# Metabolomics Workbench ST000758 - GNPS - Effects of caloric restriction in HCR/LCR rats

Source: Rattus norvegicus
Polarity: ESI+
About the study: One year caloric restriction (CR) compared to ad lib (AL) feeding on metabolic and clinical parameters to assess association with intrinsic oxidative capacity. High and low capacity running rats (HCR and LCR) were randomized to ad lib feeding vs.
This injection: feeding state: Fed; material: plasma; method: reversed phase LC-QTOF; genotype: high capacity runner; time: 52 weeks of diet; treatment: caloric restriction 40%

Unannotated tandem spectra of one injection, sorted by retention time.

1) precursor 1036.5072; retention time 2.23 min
strong (>30%): 531.2736 548.2980 1036.5092
medium (5-30%): 397.2006
weak (<5%): 119.0859 307.1173 411.1790 547.2712

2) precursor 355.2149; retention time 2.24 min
strong (>30%): 295.1941 313.2030
medium (5-30%): 355.2195
weak (<5%): 331.2152

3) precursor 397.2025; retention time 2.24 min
strong (>30%): 119.0863 296.1989 314.2051 380.2125 397.1986
medium (5-30%): 149.0214 150.0281 295.2038 356.2237 374.1965

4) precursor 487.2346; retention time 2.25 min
strong (>30%): 487.2368
medium (5-30%): 151.0508 217.0985 235.1096 281.0729 341.3038 341.3138
weak (<5%): 295.1967 427.2216 427.2835

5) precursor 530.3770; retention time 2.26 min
strong (>30%): 471.3045 530.3779
medium (5-30%): 341.3034 347.3123
weak (<5%): 86.0986 131.0072 274.2754 291.2885 528.6790

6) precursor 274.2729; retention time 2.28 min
strong (>30%): 141.0891 157.1139 201.1925 221.1622 239.2032 257.2616
medium (5-30%): 69.0689 239.1301 257.1326

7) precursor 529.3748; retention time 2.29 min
strong (>30%): 529.3784
medium (5-30%): 341.3042 470.3054 473.2080
weak (<5%): 104.1094 113.0960 186.0722 250.1847 346.3199 471.3038

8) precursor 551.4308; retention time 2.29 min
strong (>30%): 184.0736 295.1943 313.2053 534.2903 551.4317
medium (5-30%): 119.0859 120.0880 237.1616 310.1288 533.3799

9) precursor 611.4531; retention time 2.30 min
strong (>30%): 295.1943 313.2046 524.3723 551.4338
medium (5-30%): 184.0732 331.2162 355.2202 506.3623 569.4495 611.4559

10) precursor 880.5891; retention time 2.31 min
strong (>30%): 531.2733 548.3003 820.5677
medium (5-30%): 350.3232 397.2084 546.3313 818.5538 826.5402 844.5617 862.5599

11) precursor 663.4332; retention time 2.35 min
strong (>30%): 663.4352
medium (5-30%): 184.0723 487.2793 546.3426
weak (<5%): 104.1080 185.0746 535.3641 547.3431 551.7657 603.3187

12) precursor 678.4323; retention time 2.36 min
strong (>30%): 678.4355
medium (5-30%): 184.0731 546.3488 660.4202
weak (<5%): 185.0801 487.2578 487.2862 524.3633 618.1401 643.3959

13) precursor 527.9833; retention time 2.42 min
strong (>30%): 184.0725 185.0767 186.0763 471.3028 509.3642 524.3680 525.3696
medium (5-30%): 104.1064 187.0790 472.3104

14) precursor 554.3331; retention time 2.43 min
strong (>30%): 321.0276 377.0922 537.1951 554.3364
medium (5-30%): 355.0686 371.0985 433.1530 481.1315
weak (<5%): 104.1055 546.3609

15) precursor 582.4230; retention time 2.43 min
strong (>30%): 524.3708
medium (5-30%): 184.0729 506.3599 582.4235
weak (<5%): 104.1071

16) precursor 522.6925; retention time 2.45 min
strong (>30%): 184.0726 504.3443
medium (5-30%): 104.1067 125.0031 136.9333 459.2185 477.2245 491.7946 500.8008 506.3581

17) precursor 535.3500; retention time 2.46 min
strong (>30%): 524.3708 535.3560
medium (5-30%): 104.1073 184.0722 341.3056 487.2772 490.3174 506.3579 508.3258
weak (<5%): 526.3528

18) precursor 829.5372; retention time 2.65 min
strong (>30%): 829.5418
medium (5-30%): 184.0738 637.3047 638.3192 791.4045 799.9037 811.5267
weak (<5%): 659.2929 735.2715 799.2780

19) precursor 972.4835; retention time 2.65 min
strong (>30%): 637.3018 654.3290
medium (5-30%): 581.2404 638.3099 972.4791
weak (<5%): 525.1779

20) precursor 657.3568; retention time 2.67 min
strong (>30%): 584.2515 640.3145
medium (5-30%): 528.1885 583.2470
weak (<5%): 527.1842 582.2474 637.3016 638.3066 639.3111

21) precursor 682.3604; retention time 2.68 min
strong (>30%): 682.3627
medium (5-30%): 581.2446 637.3048
weak (<5%): 393.0847 525.1795 622.3373 652.2971 654.3580

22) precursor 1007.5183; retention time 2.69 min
strong (>30%): 637.3042 724.4058
medium (5-30%): 354.3351 581.2414 638.3066 654.3333 725.4152 947.5010 990.6339 1007.5214

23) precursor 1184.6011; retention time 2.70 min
strong (>30%): 531.2744 1184.5994
medium (5-30%): 548.2979 637.3038
weak (<5%): 119.0861 397.2003 411.1804

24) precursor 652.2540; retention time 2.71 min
strong (>30%): 635.2904
medium (5-30%): 184.0736 579.2318 637.3047
weak (<5%): 644.3403

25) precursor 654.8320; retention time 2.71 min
strong (>30%): 581.2421 637.3041 638.3107
medium (5-30%): 337.0245 393.0874 469.1184 525.1799 582.2479
weak (<5%): 526.1837 635.2609

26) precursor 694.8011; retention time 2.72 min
strong (>30%): 581.2437 637.3063 686.2879 694.8029
medium (5-30%): 59.0638 579.5359 582.2534 583.2515 656.2773 665.2936

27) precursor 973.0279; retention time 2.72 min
strong (>30%): 637.3048 638.3102 654.3320
medium (5-30%): 581.2430 582.2469 655.3360
weak (<5%): 525.1808 639.3118

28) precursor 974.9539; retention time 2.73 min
strong (>30%): 637.3052 638.3097 639.3127 659.2853 974.9595
medium (5-30%): 581.2443 582.2476 640.3109 654.3327 655.3336

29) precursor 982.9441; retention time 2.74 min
strong (>30%): 637.3017 675.2609 982.9493
medium (5-30%): 581.2415 638.2997 654.3195 654.3411 659.2697
weak (<5%): 346.2772 675.4227

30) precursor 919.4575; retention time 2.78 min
strong (>30%): 531.2725 637.3059 638.3088
medium (5-30%): 397.1999 548.2995 581.2437 582.2495 654.3325
weak (<5%): 119.0878 411.1807

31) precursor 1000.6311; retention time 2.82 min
strong (>30%): 151.0968 347.3162 364.3416 1000.6200
medium (5-30%): 364.3644 470.2909 637.2966
weak (<5%): 553.2576 938.4136 940.4727

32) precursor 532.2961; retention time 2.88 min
strong (>30%): 119.0861 120.0897
medium (5-30%): 133.0657 134.0687 263.1273 264.1301 397.1995 398.2049 412.1836 473.2998

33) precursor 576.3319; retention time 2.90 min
strong (>30%): 531.2731 576.3342
medium (5-30%): 119.0855 133.0641 263.1284 397.1988 411.1789 559.2495
weak (<5%): 307.1143 558.3892

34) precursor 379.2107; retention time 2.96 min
strong (>30%): 149.0215 172.9412 214.9525 256.9633 275.0102 379.2140
medium (5-30%): 154.9346 196.9482 232.9606 334.9634

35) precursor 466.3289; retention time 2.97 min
strong (>30%): 466.3291
medium (5-30%): 294.3132 312.3271 392.2926 448.3146
weak (<5%): 239.1504 423.2889 431.3163 431.3352 449.3717

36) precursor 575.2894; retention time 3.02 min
strong (>30%): 433.1534
medium (5-30%): 279.1143 321.0273 335.1754 377.0897 575.2897
weak (<5%): 223.0528 271.2043 451.1655

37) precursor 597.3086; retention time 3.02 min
strong (>30%): 537.2853 597.3038
medium (5-30%): 59.0639 403.2102 455.1367 555.2845
weak (<5%): 269.1380 269.1545 561.3735 562.4926

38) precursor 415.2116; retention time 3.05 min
strong (>30%): 415.2099
medium (5-30%): 119.0858 256.9604 303.0865
weak (<5%): 59.0691 88.1161 184.0745 232.9688 333.1848 355.1481

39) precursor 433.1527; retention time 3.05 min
strong (>30%): 433.1558
medium (5-30%): 119.0872 120.0894 147.1163 223.0568 271.2039 335.1805 377.0954 414.9532 416.2120

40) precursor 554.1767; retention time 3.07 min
strong (>30%): 223.0643 355.0706 371.1019
medium (5-30%): 266.9986 281.0505 285.0082 419.1865 420.1810 537.1512 554.1808

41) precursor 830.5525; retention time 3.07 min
strong (>30%): 830.5500
medium (5-30%): 184.0732 531.2742 812.5408
weak (<5%): 119.0868 712.4567 776.5129 794.5295

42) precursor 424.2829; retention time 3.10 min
strong (>30%): 239.1495 407.3354 424.2848
medium (5-30%): 133.0821 149.0223 237.1477 266.1465 323.2218 341.2353 407.2925

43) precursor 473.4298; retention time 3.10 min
strong (>30%): 88.1131 473.4243
weak (<5%): 88.0764 89.0750 413.2701

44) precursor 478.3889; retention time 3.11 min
strong (>30%): 88.1132
medium (5-30%): 217.9344 401.2299
weak (<5%): 461.2948

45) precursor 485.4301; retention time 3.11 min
strong (>30%): 100.1154 324.2360 342.2375 485.4363
medium (5-30%): 215.0242 323.2239 341.2357 389.2618 425.3122

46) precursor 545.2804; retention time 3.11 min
strong (>30%): 229.0020 435.1691 545.2795
medium (5-30%): 165.0344 183.0400 379.1067 397.1985
weak (<5%): 361.0944 365.2336 485.2213

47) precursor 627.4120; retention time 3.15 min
strong (>30%): 219.1745 627.4094
medium (5-30%): 521.2126
weak (<5%): 203.1422 435.4880 499.1951 506.3518 610.3918

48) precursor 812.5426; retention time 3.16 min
strong (>30%): 812.5395
medium (5-30%): 184.0732 776.5209 794.5297
weak (<5%): 646.4036 684.4703 692.4767 710.5009 752.4280 753.4612

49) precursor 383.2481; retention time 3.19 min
strong (>30%): 323.2260 341.2374 383.2518
weak (<5%): 359.2478

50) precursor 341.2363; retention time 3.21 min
strong (>30%): 323.2246 341.2331
weak (<5%): 152.0696 265.0580

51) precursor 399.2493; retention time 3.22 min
strong (>30%): 399.2484
medium (5-30%): 199.0751 296.3034 299.1586 336.3236 353.3280 381.3122
weak (<5%): 287.1268 338.9666 341.2036

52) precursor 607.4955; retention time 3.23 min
strong (>30%): 323.2251 341.2347 607.4954
medium (5-30%): 219.1765 359.2453 435.2604 478.3278
weak (<5%): 479.3388 529.2990

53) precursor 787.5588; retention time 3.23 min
strong (>30%): 443.2676 667.5153 727.5391 787.5560
medium (5-30%): 309.2101 383.2457 401.2585 635.4924
weak (<5%): 327.2208 653.5081

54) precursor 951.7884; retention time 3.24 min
strong (>30%): 667.5175
medium (5-30%): 607.4929 685.5309 891.7620 951.7896
weak (<5%): 309.2112 323.2267 625.4957

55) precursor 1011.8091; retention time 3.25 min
strong (>30%): 667.5179 1011.8101
medium (5-30%): 727.5370 951.7929
weak (<5%): 309.2070 327.2219 635.4916 653.5031 685.5292

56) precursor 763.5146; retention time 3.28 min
strong (>30%): 763.5149
medium (5-30%): 309.2101 327.2205 383.2425 401.2599 635.4928 653.5035 667.5168 703.4878 727.5347

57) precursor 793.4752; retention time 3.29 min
strong (>30%): 793.4777
medium (5-30%): 219.1727 340.1138 558.2828 608.2514 689.5085 730.4363 733.5424 775.5508 776.4452

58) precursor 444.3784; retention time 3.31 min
strong (>30%): 59.0629 444.3780
medium (5-30%): 309.2131 310.2143 323.2205 324.2288 341.2387 342.2385 384.2544 402.2588

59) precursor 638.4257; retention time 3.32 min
strong (>30%): 638.4251
medium (5-30%): 59.0633 582.2484 621.3059
weak (<5%): 184.0739 542.2273

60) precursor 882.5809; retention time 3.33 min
strong (>30%): 864.5771 882.5861
medium (5-30%): 184.0733 846.5770
weak (<5%): 658.4538 699.5151 700.5046 828.5500 864.6204 865.5933

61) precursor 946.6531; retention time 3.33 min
strong (>30%): 602.3508
medium (5-30%): 367.2850

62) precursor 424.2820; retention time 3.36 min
strong (>30%): 149.0222 184.0726 237.1473 239.1476 323.2247 407.3392 424.2775
medium (5-30%): 133.0856 150.0440 341.2380

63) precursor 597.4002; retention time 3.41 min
strong (>30%): 219.1742 597.4077
medium (5-30%): 580.3907
weak (<5%): 163.1109 203.1431 390.4516 390.9426 464.3445 537.2301 537.2808

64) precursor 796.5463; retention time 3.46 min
strong (>30%): 778.5391 796.5432
medium (5-30%): 184.0727 646.4060
weak (<5%): 613.4865 736.2924 736.3304 775.9969 779.4900 793.9706

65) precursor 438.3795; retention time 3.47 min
strong (>30%): 133.0865 239.1479 397.2918 421.3518 438.3763
medium (5-30%): 89.0600 155.0333 173.0403 415.2998 420.3564

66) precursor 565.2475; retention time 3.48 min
strong (>30%): 509.1847 565.2431
medium (5-30%): 215.1419 223.0518 279.1153 453.1160 505.2940 522.9809
weak (<5%): 241.0662 397.0523

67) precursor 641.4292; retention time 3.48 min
strong (>30%): 219.1729 641.4352
medium (5-30%): 624.3913
weak (<5%): 203.1418 250.1822 413.2523 606.4799

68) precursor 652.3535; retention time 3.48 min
strong (>30%): 88.1134 652.3486
weak (<5%): 590.1891

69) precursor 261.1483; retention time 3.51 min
strong (>30%): 98.9758 99.9793 140.0027 158.9952 261.1458
medium (5-30%): 141.0368 159.0310 160.0028 160.0322 177.0091

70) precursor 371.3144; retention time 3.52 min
strong (>30%): 59.0648 88.1126 129.0538 147.0642 259.1876 268.9775 312.2990 354.3415
medium (5-30%): 111.0435 268.2678

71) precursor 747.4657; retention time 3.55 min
strong (>30%): 506.1890 562.2512 618.3155 674.3807 729.5249 747.4738
medium (5-30%): 177.0890 184.0729 276.0941 730.4468

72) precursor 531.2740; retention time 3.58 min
strong (>30%): 119.0865 531.2726
medium (5-30%): 133.0644 263.1311 307.1221 397.2013
weak (<5%): 235.1445 261.1096 397.1786 471.2795

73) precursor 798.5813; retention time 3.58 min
strong (>30%): 391.2812 780.5488
medium (5-30%): 149.0228 184.0733 279.1575
weak (<5%): 167.0349 261.1466 408.3121

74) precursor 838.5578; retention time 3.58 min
strong (>30%): 820.5436 838.5543
medium (5-30%): 184.0730 802.5354
weak (<5%): 632.3887 670.4203

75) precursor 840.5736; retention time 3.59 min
strong (>30%): 804.5493 822.5598 840.5704
medium (5-30%): 184.0730 672.4179
weak (<5%): 450.3436

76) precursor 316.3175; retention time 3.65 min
strong (>30%): 299.3126 316.3184
medium (5-30%): 256.9636 281.2448
weak (<5%): 263.2300 263.2443 281.1534 281.2110 299.1403 299.2571

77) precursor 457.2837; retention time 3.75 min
strong (>30%): 323.2272 397.2912 415.3021 457.2855
medium (5-30%): 173.0403 285.1676 337.2406 341.2374 345.1648 401.2261

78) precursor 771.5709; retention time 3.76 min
strong (>30%): 413.2664 753.5228
medium (5-30%): 184.0712 771.5778
weak (<5%): 381.2951 711.4091

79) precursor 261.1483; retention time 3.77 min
strong (>30%): 98.9752 140.0037
medium (5-30%): 99.9800 141.0042 141.0459 158.9936 159.0309 160.0015 160.0401 243.1040

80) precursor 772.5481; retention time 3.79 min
strong (>30%): 754.5334 772.5459
medium (5-30%): 184.0735
weak (<5%): 413.2706 414.2668 752.1394

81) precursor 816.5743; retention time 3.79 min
strong (>30%): 816.5714
medium (5-30%): 184.0725 798.5552
weak (<5%): 185.0738 645.4463 646.4261 676.4321 716.4850 780.5499 813.9709

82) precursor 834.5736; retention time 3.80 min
strong (>30%): 817.5468 834.5763
medium (5-30%): 576.2725 632.3320 660.4006 688.3956 761.4858
weak (<5%): 336.1907 604.3353 772.5248

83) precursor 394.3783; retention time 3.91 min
strong (>30%): 59.0635 195.1222 394.3773
medium (5-30%): 149.0257 150.0258 151.0291 152.0313 169.0350 282.1693 377.3263

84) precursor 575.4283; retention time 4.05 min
strong (>30%): 369.3514
medium (5-30%): 368.3391 575.4329
weak (<5%): 161.1316 207.0851 233.2222 259.2390 287.2733 413.2615 558.4040

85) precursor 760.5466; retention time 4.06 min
strong (>30%): 742.5364 760.5471
medium (5-30%): 184.0740

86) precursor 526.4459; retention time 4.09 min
strong (>30%): 88.1130 327.2019
medium (5-30%): 59.0640 133.0886 136.0617 177.1152 184.0741 413.2599 491.3820 509.3876

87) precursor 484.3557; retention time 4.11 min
strong (>30%): 355.2028 411.2658
medium (5-30%): 175.0157 231.0782 467.3271 484.3552

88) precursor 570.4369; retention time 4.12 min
strong (>30%): 177.0912 570.4377
medium (5-30%): 371.2106 383.3322
weak (<5%): 133.0651 489.4597 517.4606 535.4675 553.4836 568.6534

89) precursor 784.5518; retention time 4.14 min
strong (>30%): 766.5355 784.5469
medium (5-30%): 184.0731
weak (<5%): 767.5353

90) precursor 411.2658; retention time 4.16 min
strong (>30%): 175.0148 355.2036 411.2652
medium (5-30%): 149.0221 150.0263 231.0787
weak (<5%): 151.0283 287.1456 351.2608 394.2958

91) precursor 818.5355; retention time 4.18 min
strong (>30%): 184.0728 800.5764
medium (5-30%): 635.4689 759.4614
weak (<5%): 782.5601 815.9301

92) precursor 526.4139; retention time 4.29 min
strong (>30%): 177.0910 526.4147
medium (5-30%): 102.1283 133.0648 327.1906
weak (<5%): 133.0860 425.3031 491.3850 509.3878 509.4413

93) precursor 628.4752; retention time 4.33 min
strong (>30%): 177.0913 371.1041 569.3557 611.4213
medium (5-30%): 355.0656 369.3435 383.3254 415.2271 429.0919 445.1175

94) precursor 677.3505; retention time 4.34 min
strong (>30%): 677.3434
medium (5-30%): 59.0639 617.1661
weak (<5%): 270.2227

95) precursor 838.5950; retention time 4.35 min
strong (>30%): 184.0720 820.5822
medium (5-30%): 620.3276 655.4862 779.4858 796.5361 802.5822 829.5740
weak (<5%): 800.5982 818.5383

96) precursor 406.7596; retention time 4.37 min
strong (>30%): 317.1789 335.1899 406.7601
medium (5-30%): 163.0155 316.1794 353.2000 397.7556
weak (<5%): 124.9968 149.0309 318.1852

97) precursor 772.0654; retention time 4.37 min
strong (>30%): 184.0725 754.5445
medium (5-30%): 754.5168 770.0620

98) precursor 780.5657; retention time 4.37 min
strong (>30%): 780.5681
medium (5-30%): 597.5063 721.4974
weak (<5%): 184.0732 383.3300 573.4768 579.4945 720.5143 762.5389 762.5659

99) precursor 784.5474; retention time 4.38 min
strong (>30%): 766.5436 784.5505
medium (5-30%): 184.0741 369.3565
weak (<5%): 367.3307 597.5090 721.5061 749.5541 756.5561

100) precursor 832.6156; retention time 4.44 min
strong (>30%): 756.5521 774.5616
medium (5-30%): 184.0731 814.5713
weak (<5%): 782.5680 800.5789
